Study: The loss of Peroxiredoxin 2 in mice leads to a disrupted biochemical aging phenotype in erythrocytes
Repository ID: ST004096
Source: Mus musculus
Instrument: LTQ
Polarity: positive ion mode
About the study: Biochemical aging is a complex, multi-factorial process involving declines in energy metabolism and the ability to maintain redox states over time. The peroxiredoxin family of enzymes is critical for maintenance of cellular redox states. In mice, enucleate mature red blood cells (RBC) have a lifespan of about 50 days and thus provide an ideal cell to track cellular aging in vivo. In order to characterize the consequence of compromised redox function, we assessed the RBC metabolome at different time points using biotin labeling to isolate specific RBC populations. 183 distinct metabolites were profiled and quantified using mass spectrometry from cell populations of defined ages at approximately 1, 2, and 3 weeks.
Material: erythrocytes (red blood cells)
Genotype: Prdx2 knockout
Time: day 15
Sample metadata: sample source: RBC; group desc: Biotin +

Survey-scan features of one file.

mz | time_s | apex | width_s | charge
831.2 | 373 | 6.3e4 | 4 | -
440.2 | 373 | 5.2e4 | 7 | -
748.5 | 373 | 4.8e4 | 4 | -
305.9 | 373 | 3.8e4 | 8 | -
720.2 | 373 | 3.7e4 | 7 | -
772.5 | 373 | 3.2e4 | 4 | -
437.6 | 373 | 3.1e4 | 7 | -
332.0 | 373 | 2.9e4 | 9 | -
328.1 | 373 | 2.8e4 | 7 | -
415.1 | 373 | 2.3e4 | 7 | -
547.2 | 373 | 2.2e4 | 3 | -
379.4 | 373 | 2.1e4 | 6 | -
839.1 | 373 | 2.1e4 | 5 | -
695.1 | 373 | 2.0e4 | 3 | -
451.0 | 373 | 2.0e4 | 8 | -
771.5 | 373 | 2.0e4 | 2 | -
758.5 | 373 | 1.8e4 | 4 | -
531.4 | 373 | 1.8e4 | 2 | -
740.9 | 373 | 1.7e4 | 4 | -
449.2 | 373 | 1.6e4 | 4 | -
610.0 | 373 | 1.4e4 | 7 | -
533.8 | 373 | 1.4e4 | 3 | -
684.3 | 373 | 1.0e4 | 5 | -
666.2 | 373 | 6.0e4 | 2 | 1
505.4 | 373 | 5.1e4 | 3 | -
360.3 | 373 | 4.5e4 | 7 | -
725.4 | 373 | 3.6e4 | 4 | -
800.7 | 373 | 3.2e4 | 8 | -
335.0 | 373 | 2.2e4 | 4 | -
250.1 | 373 | 2.0e4 | 3 | -
820.4 | 373 | 2.0e4 | 3 | -
794.1 | 373 | 2.0e4 | 3 | -
259.1 | 373 | 1.9e4 | 9 | -
372.3 | 373 | 1.9e4 | 7 | -
891.6 | 373 | 1.8e4 | 6 | -
447.3 | 373 | 1.7e4 | 13 | -
880.9 | 373 | 1.6e4 | 5 | -
559.3 | 373 | 1.6e4 | 5 | -
267.4 | 373 | 1.5e4 | 3 | -
871.2 | 373 | 1.4e4 | 5 | -
507.9 | 373 | 1.4e4 | 2 | -
497.1 | 373 | 1.3e4 | 3 | -
885.4 | 373 | 1.1e4 | 10 | -
620.2 | 373 | 9.7e3 | 7 | -
164.1 | 373 | 6.2e4 | 11 | -
436.6 | 373 | 5.9e4 | 3 | -
377.3 | 373 | 2.9e4 | 8 | -
226.3 | 373 | 2.3e4 | 8 | -
517.1 | 373 | 2.2e4 | 2 | -
416.1 | 373 | 2.2e4 | 9 | -
292.3 | 373 | 2.1e4 | 4 | -
740.5 | 373 | 1.8e4 | 5 | -
845.9 | 373 | 1.8e4 | 4 | -
878.6 | 373 | 1.7e4 | 8 | -
892.5 | 373 | 1.7e4 | 7 | -
488.7 | 373 | 1.7e4 | 3 | -
609.1 | 373 | 1.6e4 | 3 | -
730.3 | 373 | 1.6e4 | 5 | -
702.3 | 373 | 1.5e4 | 4 | -
444.3 | 373 | 1.5e4 | 5 | -
902.6 | 373 | 1.4e4 | 7 | -
662.2 | 373 | 1.2e4 | 2 | -
677.2 | 373 | 1.1e4 | 5 | -
674.0 | 373 | 1.0e4 | 4 | -
373.3 | 373 | 9.2e3 | 4 | -
861.9 | 374 | 5.6e4 | 2 | -
445.4 | 374 | 4.6e4 | 4 | -
479.1 | 374 | 3.5e4 | 6 | -
796.5 | 374 | 2.8e4 | 5 | -
272.2 | 374 | 2.7e4 | 5 | -
482.1 | 374 | 2.7e4 | 5 | -
297.3 | 374 | 2.4e4 | 3 | -
495.2 | 374 | 2.4e4 | 8 | -
240.1 | 374 | 2.3e4 | 21 | -
387.3 | 374 | 2.3e4 | 4 | -
317.9 | 374 | 2.0e4 | 7 | -
701.2 | 374 | 1.7e4 | 4 | -
556.5 | 374 | 1.6e4 | 11 | -
516.4 | 374 | 1.4e4 | 4 | -
661.0 | 374 | 1.3e4 | 7 | -
512.5 | 374 | 1.3e4 | 4 | -
481.1 | 374 | 9.4e3 | 3 | -
824.6 | 374 | 5.6e4 | 2 | -
863.0 | 374 | 5.3e4 | 4 | 1
742.3 | 374 | 3.7e4 | 6 | -
298.1 | 374 | 3.2e4 | 11 | -
284.2 | 374 | 3.2e4 | 2 | -
498.2 | 374 | 3.1e4 | 5 | -
308.2 | 374 | 3.1e4 | 5 | -
322.0 | 374 | 3.0e4 | 8 | -
264.1 | 374 | 2.7e4 | 6 | -
344.1 | 374 | 2.3e4 | 8 | -
719.5 | 374 | 2.3e4 | 5 | -
471.8 | 374 | 2.1e4 | 3 | -
378.3 | 374 | 2.1e4 | 7 | -
363.2 | 374 | 1.9e4 | 6 | -
870.2 | 374 | 1.8e4 | 4 | -
523.4 | 374 | 1.8e4 | 4 | -
652.1 | 374 | 1.3e4 | 4 | -
827.5 | 375 | 5.7e4 | 6 | -
